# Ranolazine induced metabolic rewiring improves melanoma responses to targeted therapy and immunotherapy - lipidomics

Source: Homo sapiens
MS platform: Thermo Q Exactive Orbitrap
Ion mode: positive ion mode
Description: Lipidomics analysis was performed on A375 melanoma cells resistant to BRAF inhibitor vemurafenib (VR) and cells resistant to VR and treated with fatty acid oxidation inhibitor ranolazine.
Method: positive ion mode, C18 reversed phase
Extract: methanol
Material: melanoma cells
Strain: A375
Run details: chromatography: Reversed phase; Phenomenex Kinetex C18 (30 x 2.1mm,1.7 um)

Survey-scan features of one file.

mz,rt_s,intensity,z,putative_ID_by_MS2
758.6045,178,2.0e6,1,
874.6533,178,1.2e6,1,PS 42:1; C48H92NO10P [M+H]+
826.6289,178,7.1e5,1,
919.7480,178,3.8e5,-,
1488.1344,178,3.7e5,1,
814.6308,179,1.7e7,1,
778.5736,179,1.6e7,1,
811.6675,179,1.0e7,1,SM 42:3;O2; C47H91N2O6P [M+H]+
537.5354,179,5.4e6,1,
846.6683,179,4.6e6,1,
796.5833,179,3.9e6,1,
595.5884,179,1.7e6,1,
864.6477,179,1.7e6,1,PC 42:5; C50H90NO8P [M+H]+
761.6184,179,1.6e6,-,
610.1842,179,1.3e6,1,
872.6835,179,1.0e6,1,
905.7312,179,6.0e5,1,
810.6341,179,3.8e5,-,
852.6535,179,3.8e5,-,
1108.7727,179,3.5e5,1,
746.5695,180,3.0e7,1,
776.6130,180,4.5e6,1,
799.6687,180,3.7e6,1,SM 41:2;O2; C46H91N2O6P [M+H]+
1134.7878,180,1.6e6,1,
605.5493,180,1.3e6,1,
890.6658,180,4.0e5,1,PC 44:6; C52H92NO8P [M+H]+
558.5091,180,3.4e5,1,
748.6200,181,1.9e7,1,
802.6310,181,4.5e6,1,
840.6459,181,2.0e6,1,
828.6471,181,1.3e6,1,
806.6716,181,1.0e6,1,
660.5790,181,4.9e5,-,
663.4538,183,1.1e7,1,
721.5070,183,9.9e6,1,
774.6365,183,7.8e6,1,PC O-36:1; C44H88NO7P [M+H]+
780.5927,183,7.2e6,1,C45H83NO7P+
680.4804,183,2.7e6,1,
704.5567,183,2.5e6,1,
824.6511,183,2.1e6,1,
866.6637,183,1.2e6,1,
584.5251,183,1.1e6,1,DG 32:1; C35H66O5 [M+NH4]+
972.7335,183,6.5e5,1,
804.5898,183,6.0e5,1,
848.6515,183,4.7e5,1,
830.6751,183,4.2e5,1,
832.6910,183,3.9e5,-,
813.6839,184,3.6e7,1,SM 42:2;O2; C47H93N2O6P [M+H]+
787.6672,184,8.3e6,1,
816.6460,184,5.7e6,1,PC 38:1; C46H90NO8P [M+H]+
730.5743,184,5.5e6,1,
610.5410,184,1.3e6,1,
806.6050,184,9.6e5,1,
756.5885,184,9.2e5,1,
684.2037,184,6.4e5,1,
850.6681,184,6.2e5,1,PC O-42:5; C50H92NO7P [M+H]+
660.5551,184,5.7e5,1,
835.6685,184,4.8e5,-,
874.6998,184,4.1e5,-,
565.5670,185,5.9e6,1,
623.6200,185,3.3e6,1,
842.6634,185,2.6e6,1,PC 40:2; C48H92NO8P [M+H]+
1136.8020,185,1.6e6,1,
636.5565,185,8.3e5,1,
652.6727,185,7.2e5,1,
839.6999,185,4.8e5,-,
801.6849,186,3.4e6,1,
810.6817,186,1.5e6,-,
827.7015,186,1.5e6,-,
782.6024,186,1.3e6,1,
688.6095,186,1.2e6,1,C40H82NO7+
868.6785,186,1.0e6,1,PC 42:3; C50H94NO8P [M+H]+
653.5709,186,5.2e5,1,
826.6667,186,5.1e5,-,
624.5566,186,4.0e5,-,
892.6789,186,3.9e5,1,C50H96NNaO8P+
784.6639,186,3.7e5,-,
612.5566,188,6.0e6,1,DG 34:1; C37H70O5 [M+NH4]+
551.5037,188,4.6e6,1,C35H67O4+
586.5409,188,3.7e6,1,DG 32:0; C35H68O5 [M+NH4]+
339.2896,188,1.5e6,1,C21H39O3+
974.7497,188,8.3e5,1,
800.6524,188,8.0e5,-,
808.6208,188,6.9e5,1,
856.6791,188,3.6e5,1,
686.5722,188,3.5e5,1,
815.6988,189,1.8e7,1,
662.5721,189,6.9e6,1,
638.5722,189,3.4e6,1,DG 36:2; C39H72O5 [M+NH4]+
776.6518,189,2.7e6,1,
802.6686,189,1.4e6,1,PC O-38:1; C46H92NO7P [M+H]+
841.7155,189,9.0e5,1,
688.5871,189,6.6e5,1,
645.5447,189,5.0e5,1,
784.6206,189,4.6e5,1,
758.2224,189,4.0e5,-,
837.6823,189,3.3e5,-,
844.6796,190,2.4e6,-,PC 40:1; C48H94NO8P [M+H]+
646.6139,190,9.9e5,1,
626.5724,190,7.5e5,1,
852.6832,190,5.7e5,1,
878.7000,190,5.6e5,1,PC O-44:5; C52H96NO7P [M+H]+
628.6032,190,4.8e5,-,
629.5511,190,3.4e5,-,
870.6947,191,2.4e6,1,PC 42:2; C50H96NO8P [M+H]+
665.5911,191,8.9e5,-,
829.7194,191,6.3e5,-,
1443.0081,191,5.9e5,1,
579.5352,193,2.1e7,1,
614.5724,193,1.7e7,1,DG 34:0; C37H72O5 [M+NH4]+
313.2738,193,4.3e6,1,C19H37O3+
640.5882,193,2.3e6,1,
619.5279,193,1.0e6,1,
597.5459,193,8.6e5,-,
896.7103,193,5.8e5,1,PC 44:3; C52H98NO8P [M+H]+
599.5042,193,5.8e5,1,
1469.0220,193,5.5e5,1,
690.6034,193,5.4e5,1,
1419.0065,193,5.3e5,-,
563.5404,193,5.2e5,-,
655.5996,193,5.0e5,-,C39H79N2O5+
716.6414,193,4.6e5,-,
573.4886,193,4.6e5,1,
858.6933,193,4.5e5,1,
648.6294,194,3.4e6,1,
630.6190,194,2.0e6,1,
804.6837,194,1.3e6,1,
830.7003,194,1.1e6,1,PC O-40:1; C48H96NO7P [M+H]+
1445.0222,194,1.1e6,1,
622.6138,194,6.1e5,-,
666.6032,194,4.7e5,1,
1427.9935,194,4.5e5,1,
601.5198,195,2.6e6,1,
872.7102,195,2.1e6,1,PC 42:1; C50H98NO8P [M+H]+
575.5043,195,2.0e6,1,
1471.0379,195,1.2e6,1,
846.6955,195,9.9e5,1,PC 40:0; C48H96NO8P [M+H]+
549.4887,195,9.5e5,1,C35H66O5 [M+H-H2O]+
1421.0222,195,9.2e5,1,
830.6630,195,8.7e5,1,C47H93NO8P+
1395.0079,195,5.8e5,1,
636.6297,195,5.5e5,1,
1454.0095,195,4.7e5,1,
856.7160,195,4.4e5,-,PC O-42:2; C50H98NO7P [M+H]+
1403.9962,195,3.8e5,1,
898.7261,196,1.0e6,1,
589.5198,196,5.8e5,1,C38H69O4+
1456.0239,196,5.5e5,1,
563.5047,196,4.1e5,-,
607.5665,198,1.6e7,1,
642.6037,198,1.3e7,1,
577.5199,198,9.4e6,1,C37H69O4+
341.3053,198,5.1e6,1,C21H41O3+
650.6451,198,4.0e6,1,Cer 42:1;O2; C42H83NO3 [M+H]+
1423.0381,198,3.4e6,1,
1449.0539,198,3.1e6,1,
632.6347,198,2.4e6,1,Cer 42:1;O2; C42H83NO3 [M+H-H2O]+
1406.0115,198,1.4e6,1,
1432.0264,198,1.4e6,1,
708.6982,198,5.9e5,1,
647.5592,198,5.4e5,-,
676.6614,198,3.5e5,-,Cer 44:2;O2; C44H85NO3 [M+H]+
603.5355,199,4.8e6,1,C39H72O5 [M+H-H2O]+
591.5360,199,4.2e5,1,
1437.0523,199,3.3e5,1,
605.5506,200,1.6e6,1,
900.7411,200,6.1e5,1,PC 44:1; C52H102NO8P [M+H]+
874.7225,200,5.2e5,1,
269.2268,200,4.9e5,1,
670.6353,202,4.6e5,1,
635.5979,202,4.5e5,1,
882.7338,204,9.6e5,1,
367.3365,205,8.8e5,1,
880.7185,209,1.2e6,1,
688.6030,213,9.2e6,1,CE 20:5; C47H74O2 [M+NH4]+
922.7855,213,9.1e5,1,
896.7697,213,6.7e5,1,
846.7547,213,5.4e5,1,
820.7387,213,4.9e5,1,
714.6184,215,2.8e7,1,CE 22:6; C49H76O2 [M+NH4]+
690.6178,215,1.0e7,1,
848.7698,215,2.3e6,1,TG 50:2; C53H98O6 [M+NH4]+
924.8001,215,1.8e6,1,C57H107NNaO6+
822.7539,215,1.5e6,1,
898.7847,215,1.2e6,1,
664.6031,215,1.1e6,1,CE 18:3; C45H74O2 [M+NH4]+
719.5739,215,8.5e5,-,
872.7699,215,6.7e5,1,
948.8014,215,5.8e5,1,
699.6067,215,4.5e5,1,
796.7386,215,3.8e5,-,
717.6370,216,1.8e7,1,
666.6186,216,3.4e6,1,
742.6496,216,3.0e6,1,CE 24:6; C51H80O2 [M+NH4]+
874.7852,216,2.0e6,1,
900.8001,216,1.3e6,1,
926.8143,216,1.1e6,1,
721.5890,216,8.0e5,-,
862.7849,216,7.1e5,1,
951.8199,216,5.6e5,-,
338.3421,216,5.2e5,1,C22H44NO+
836.7699,216,4.6e5,-,
730.6494,216,4.0e5,-,
369.3518,217,7.0e7,1,
876.8006,217,3.3e6,1,TG 52:2; C55H102O6 [M+NH4]+
850.7848,217,2.4e6,1,
902.8160,217,1.9e6,1,TG 54:3; C57H104O6 [M+NH4]+
161.1326,217,8.9e5,1,C12H17+
243.2109,217,7.5e5,1,C18H27+
824.7685,217,6.8e5,1,
147.1169,217,6.7e5,1,
952.8305,217,6.6e5,-,
175.1483,217,5.7e5,-,
257.2264,217,5.1e5,1,C19H29+
287.2735,217,4.9e5,1,C21H35+
888.8012,217,4.1e5,1,
744.6649,218,5.1e6,1,
668.6337,218,3.3e6,1,CE 18:1; C45H78O2 [M+NH4]+
694.6471,218,2.0e6,-,
1319.2354,218,1.6e6,1,
770.6810,218,1.4e6,1,
259.2422,218,4.6e5,1,
890.8169,218,4.5e5,1,
169.0862,218,4.1e5,-,C9H13O3+
383.3671,218,4.1e5,1,
215.1796,218,3.9e5,-,C16H23+
233.2265,218,3.8e5,-,
203.1796,218,3.8e5,-,
273.2577,218,3.7e5,-,C20H33+
746.6791,220,3.0e6,1,CE 24:4; C51H84O2 [M+NH4]+
904.8309,220,1.1e6,1,
721.6678,220,1.0e6,1,
772.6959,221,9.2e5,-,
358.2018,221,6.2e5,-,C21H24O4 [M+NH4]+
774.7112,222,7.7e5,1,
155.1545,222,3.7e5,-,
130.1593,244,1.3e6,-,C8H20N+
376.2123,252,7.1e5,1,Bisphenol A (2;3-dihydroxypropyl) glycidyl ether; C21H26O5 [M+NH4]+
209.1175,282,6.1e5,1,C12H17O3+
394.2230,283,8.3e5,1,
132.1385,286,1.4e7,1,C7H18NO+
249.2539,287,7.3e6,1,
263.2696,287,3.0e6,1,
146.1542,287,1.4e6,1,C8H20NO+
235.2383,289,6.3e6,1,
221.2226,289,1.2e6,1,
